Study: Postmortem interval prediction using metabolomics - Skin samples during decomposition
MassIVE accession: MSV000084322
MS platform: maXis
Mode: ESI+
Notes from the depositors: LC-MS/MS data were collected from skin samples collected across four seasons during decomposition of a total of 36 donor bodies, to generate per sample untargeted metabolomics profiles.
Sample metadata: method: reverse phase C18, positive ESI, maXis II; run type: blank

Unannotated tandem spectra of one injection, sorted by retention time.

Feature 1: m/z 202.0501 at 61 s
'202.047','1000'
'178.984','263'

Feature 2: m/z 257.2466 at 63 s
'257.247','1000'
'238.222','228'
'238.177','135'
'225.077','247'
'163.074','456'
'105.038','112'
'89.051','178'
'87.038','201'

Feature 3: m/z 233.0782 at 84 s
'233.075','1000'
'216.913','31'
'106.040','55'

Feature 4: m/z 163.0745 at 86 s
'163.077','1000'
'105.034','195'

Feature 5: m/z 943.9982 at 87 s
'943.998','1000'
'939.946','43'
'927.721','28'
'921.668','29'
'902.762','29'
'901.993','38'
'901.921','30'
'901.452','29'
'845.672','28'
'829.955','30'
'678.814','25'
'677.958','33'
'663.354','73'
'551.064','35'
'454.943','33'
'449.907','24'
'424.475','51'
'399.113','29'
'398.014','44'
'388.882','38'
'365.160','34'
'340.227','30'
'337.192','30'
'337.108','72'
'333.020','31'
'319.092','29'
'233.063','41'
'90.974','65'

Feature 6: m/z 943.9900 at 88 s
'943.997','1000'
'942.076','15'
'929.674','16'
'902.049','30'
'901.993','66'
'681.038','32'
'663.432','39'
'663.315','29'
'661.318','35'
'649.584','32'
'648.838','42'
'631.061','38'
'627.961','45'
'510.894','33'
'451.459','25'
'431.957','29'
'337.086','32'
'321.109','41'
'314.920','30'

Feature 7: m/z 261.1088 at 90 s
'261.109','1000'
'217.014','183'
'202.056','181'

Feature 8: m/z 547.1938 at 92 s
'543.927','39'
'526.960','38'
'509.310','21'
'508.989','25'
'441.285','24'
'409.127','21'
'400.969','28'
'399.080','44'
'365.144','36'
'339.110','88'
'339.083','21'
'339.048','24'
'338.110','206'
'338.080','86'
'337.105','1000'
'337.039','83'
'337.012','25'
'311.186','24'
'235.110','38'
'234.064','54'
'233.077','160'
'233.027','38'

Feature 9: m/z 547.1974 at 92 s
'339.123','28'
'338.236','24'
'338.112','119'
'338.078','34'
'337.198','26'
'337.105','1000'
'337.038','39'
'336.993','21'
'322.758','21'
'234.071','23'
'233.077','141'

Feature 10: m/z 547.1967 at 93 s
'365.141','110'
'365.115','56'
'355.198','23'
'342.974','27'
'339.103','62'
'338.110','401'
'338.042','43'
'337.104','1000'
'337.023','124'
'336.869','31'
'335.198','35'
'293.180','61'
'285.160','35'
'283.030','23'
'235.089','27'
'234.077','35'
'234.061','48'
'233.076','171'
'226.994','28'
'219.096','41'
'197.021','43'
'155.970','27'
'133.937','39'

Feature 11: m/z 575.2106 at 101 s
'573.334','96'
'534.260','84'
'457.128','61'
'369.322','32'
'368.137','28'
'366.144','214'
'366.096','122'
'365.138','1000'
'365.048','128'
'338.113','138'
'338.057','54'
'337.109','438'
'337.068','154'
'337.021','54'
'331.197','51'
'321.214','131'
'319.196','52'
'313.215','33'
'293.189','33'
'273.063','73'
'262.109','132'
'261.115','344'
'261.082','110'
'233.077','73'
'233.051','73'
'163.080','74'
'150.049','78'
'149.056','77'

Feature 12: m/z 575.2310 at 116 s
'557.974','30'
'433.942','105'
'368.698','139'
'368.320','72'
'368.107','40'
'366.127','198'
'365.137','1000'
'339.408','35'
'339.227','79'
'339.096','60'
'338.116','98'
'338.059','111'
'337.098','614'
'335.155','47'
'329.196','72'
'311.191','61'
'311.158','68'
'263.126','156'
'262.306','28'
'262.133','86'
'261.114','312'
'261.075','104'
'261.002','54'
'259.102','28'
'233.078','89'
'227.052','56'
'226.917','75'
'181.158','58'

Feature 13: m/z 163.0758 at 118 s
'163.072','1000'
'147.113','111'
'105.031','422'

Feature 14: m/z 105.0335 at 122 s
'105.067','171'
'105.034','1000'

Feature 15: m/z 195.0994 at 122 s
'118.064','1000'

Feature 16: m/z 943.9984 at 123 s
'943.995','1000'
'940.996','53'
'905.082','55'
'902.995','61'
'902.034','43'
'882.007','29'
'881.942','24'
'789.972','48'
'772.294','38'
'769.985','54'
'697.870','64'
'663.326','78'
'657.984','30'
'631.178','33'
'598.158','29'
'559.048','42'
'545.971','50'
'537.199','62'
'505.082','34'
'503.289','29'
'442.499','53'
'428.983','39'
'424.397','44'
'407.040','32'
'339.210','49'
'337.110','69'
'321.938','54'
'301.960','35'

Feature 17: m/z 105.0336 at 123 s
'105.034','1000'
'95.050','57'

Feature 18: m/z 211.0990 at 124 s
'209.021','217'
'205.039','135'
'196.966','113'
'178.994','159'
'162.005','174'
'149.192','92'
'149.058','1000'
'143.986','190'
'105.032','242'
'78.111','43'

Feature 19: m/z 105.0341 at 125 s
'105.032','1000'
'95.046','116'

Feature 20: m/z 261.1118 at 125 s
'261.115','1000'
'236.091','152'
'215.024','142'
'205.756','55'

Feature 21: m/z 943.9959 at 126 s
'943.988','1000'
'941.070','51'
'922.606','30'
'902.075','38'
'901.983','36'
'900.332','40'
'757.097','29'
'738.663','33'
'663.378','45'
'657.956','32'
'650.542','36'
'635.332','36'
'629.320','30'
'614.968','38'
'568.951','84'
'556.835','30'
'528.982','31'
'520.180','37'
'516.845','27'
'483.909','27'
'480.488','97'
'462.111','35'
'445.244','33'
'420.045','54'
'337.068','51'
'321.981','33'
'279.193','30'
'259.926','30'

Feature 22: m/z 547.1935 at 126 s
'545.218','21'
'530.449','34'
'365.117','23'
'341.248','28'
'338.107','268'
'338.003','21'
'337.104','1000'
'337.052','55'
'336.981','28'
'303.167','24'
'283.157','23'
'259.054','23'
'250.915','31'
'249.911','35'
'245.916','24'
'238.998','21'
'234.087','64'
'233.079','137'
'233.052','28'
'177.009','26'
'149.984','45'

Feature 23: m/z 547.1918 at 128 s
'530.018','27'
'526.995','48'
'526.947','31'
'365.148','21'
'340.127','34'
'339.085','33'
'338.102','229'
'338.060','42'
'337.104','1000'
'336.983','24'
'274.082','25'
'273.731','41'
'233.078','210'
'233.035','24'
'131.965','28'

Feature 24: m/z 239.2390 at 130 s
'233.052','121'
'232.998','142'
'205.016','170'
'163.077','1000'
'159.087','206'
'150.053','195'
'117.085','206'

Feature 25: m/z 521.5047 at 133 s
'516.486','282'
'511.017','259'
'508.001','292'
'507.494','287'
'498.459','343'
'494.106','333'
'477.322','236'
'455.087','204'
'454.941','449'
'411.870','250'
'383.076','190'
'378.152','190'
'370.402','454'
'368.962','213'
'368.433','231'
'365.146','477'
'365.098','310'
'351.014','236'
'345.929','264'
'340.927','236'
'337.104','1000'
'318.917','255'
'247.060','296'
'227.924','231'
'205.036','208'
'168.980','185'
'150.969','222'
'145.049','255'

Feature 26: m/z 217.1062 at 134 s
'217.107','1000'
'215.030','349'
'215.003','244'
'207.041','185'
'205.076','122'
'201.139','210'
'197.013','193'
'179.208','105'
'160.988','365'
'157.017','244'
'154.991','189'
'105.029','639'

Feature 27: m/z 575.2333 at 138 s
'498.339','50'
'419.111','50'
'367.226','37'
'367.150','49'
'366.135','153'
'365.137','1000'
'365.073','84'
'365.031','102'
'357.194','39'
'346.132','40'
'339.199','56'
'338.095','86'
'338.036','42'
'337.105','416'
'337.040','45'
'276.007','34'
'262.214','56'
'262.106','46'
'261.108','149'
'261.076','46'
'261.057','50'
'258.123','76'
'245.067','44'
'233.080','58'
'233.052','44'
'225.049','89'
'187.101','51'
'140.082','48'

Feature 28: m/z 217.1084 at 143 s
'217.109','851'
'215.023','326'
'201.089','447'
'197.017','610'
'178.996','347'
'160.994','1000'
'105.034','511'

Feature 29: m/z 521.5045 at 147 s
'519.349','131'
'519.227','131'
'516.464','172'
'453.944','135'
'377.881','176'
'368.974','210'
'368.937','277'
'365.129','330'
'365.070','154'
'357.226','157'
'342.820','139'
'339.064','131'
'337.107','405'
'337.082','1000'
'331.064','195'
'314.971','165'
'301.916','236'
'256.958','124'
'250.907','124'
'249.936','142'
'247.092','183'
'247.076','183'
'241.943','150'
'229.925','251'
'229.030','195'
'223.897','262'
'210.059','206'
'149.058','139'

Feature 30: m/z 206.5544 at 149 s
'205.048','119'
'204.950','129'
'197.003','148'
'190.117','77'
'178.996','135'
'165.108','139'
'159.109','116'
'105.030','1000'

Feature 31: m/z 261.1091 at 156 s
'261.106','1000'
'247.084','111'
'236.056','92'
'229.081','144'

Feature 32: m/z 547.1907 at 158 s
'365.120','22'
'348.160','27'
'339.095','55'
'339.065','22'
'338.098','177'
'337.981','22'
'337.105','1000'
'257.103','22'
'256.964','22'
'233.076','141'
'232.792','22'
'191.074','21'

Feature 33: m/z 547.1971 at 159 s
'547.190','22'
'365.119','20'
'357.067','32'
'339.114','82'
'338.107','223'
'337.106','1000'
'337.010','68'
'331.140','26'
'321.890','32'
'297.145','24'
'283.090','22'
'267.168','23'
'263.094','24'
'233.078','144'

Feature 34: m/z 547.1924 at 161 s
'375.091','21'
'371.015','23'
'340.238','22'
'339.127','71'
'338.113','193'
'338.075','59'
'337.993','32'
'337.101','1000'
'234.076','56'
'233.082','228'
'226.986','34'
'95.069','25'

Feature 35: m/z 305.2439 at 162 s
'303.229','966'
'285.154','862'
'283.042','673'
'256.976','879'
'251.194','534'
'245.049','793'
'207.027','1000'
'195.100','603'
'159.133','793'

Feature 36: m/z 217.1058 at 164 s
'215.027','65'
'207.067','187'
'197.013','109'
'189.124','92'
'188.975','197'
'160.972','102'
'105.034','1000'
'105.012','174'

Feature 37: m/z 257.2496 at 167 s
'257.248','1000'
'247.083','401'
'239.158','165'
'238.232','115'
'235.037','336'
'229.066','94'
'222.280','177'
'221.229','174'
'220.212','301'
'173.155','168'
'165.061','153'
'147.046','121'
'138.140','115'
'123.074','150'
'118.103','150'
'116.063','103'
'105.034','369'

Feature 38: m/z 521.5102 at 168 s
'519.154','374'
'513.064','268'
'507.976','338'
'500.979','379'
'498.479','177'
'498.382','268'
'481.001','288'
'480.499','490'
'433.917','242'
'397.901','187'
'390.082','182'
'381.058','247'
'368.954','258'
'365.129','651'
'341.940','202'
'338.116','364'
'337.111','1000'
'311.253','303'
'274.097','202'
'258.917','167'
'256.973','222'
'247.907','338'
'237.083','247'
'236.966','192'
'205.079','258'
'205.041','247'
'149.057','278'
'117.999','364'

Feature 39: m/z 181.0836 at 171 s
'181.084','1000'
'177.978','260'
'177.010','105'
'159.970','214'
'158.964','86'
'157.973','156'
'141.965','139'
'139.962','166'
'135.006','164'

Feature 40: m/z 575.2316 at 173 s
'573.385','52'
'541.176','87'
'541.127','52'
'505.188','76'
'443.198','69'
'367.140','70'
'366.141','200'
'366.102','110'
'365.135','833'
'365.039','94'
'340.323','53'
'339.159','60'
'338.092','143'
'337.106','1000'
'337.064','146'
'329.193','53'
'327.997','66'
'319.151','72'
'316.177','49'
'313.126','74'
'291.162','50'
'264.170','67'
'263.871','54'
'263.111','103'
'261.099','229'
'261.059','50'
'201.032','49'
'185.092','54'

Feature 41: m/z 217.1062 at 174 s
'215.028','118'
'204.024','192'
'198.021','89'
'197.016','166'
'173.155','35'
'157.992','102'
'147.977','96'
'144.000','192'
'105.032','1000'

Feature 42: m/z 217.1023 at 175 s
'199.145','148'
'197.009','156'
'179.008','137'
'160.993','266'
'105.034','1000'

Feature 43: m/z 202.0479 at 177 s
'183.167','228'
'183.026','719'
'179.005','1000'
'146.963','561'

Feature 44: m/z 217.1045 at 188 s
'217.102','1000'
'215.016','126'
'178.999','166'
'176.976','249'
'107.042','177'
'106.036','144'
'105.032','242'

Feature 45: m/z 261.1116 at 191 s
'261.112','1000'
'259.132','89'
'225.178','132'
'219.026','98'
'197.090','93'
'194.017','33'
'178.955','38'
'164.953','43'

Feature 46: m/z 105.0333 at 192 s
'105.066','160'
'105.035','1000'
'104.997','128'

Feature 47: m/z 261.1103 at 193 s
'261.110','1000'
'245.226','106'

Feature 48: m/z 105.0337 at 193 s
'105.033','1000'
'95.043','170'

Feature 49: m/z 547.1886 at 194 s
'365.141','28'
'341.920','27'
'339.103','39'
'338.110','121'
'338.078','60'
'338.031','34'
'337.107','1000'
'266.941','21'
'259.934','21'
'233.078','110'
'233.026','22'
'189.031','20'

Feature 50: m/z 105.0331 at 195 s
'105.107','47'
'105.065','120'
'105.033','1000'

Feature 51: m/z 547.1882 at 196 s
'527.468','23'
'504.152','22'
'339.113','91'
'339.032','23'
'338.112','194'
'337.103','1000'
'337.008','29'
'283.159','21'
'250.912','31'
'233.079','101'
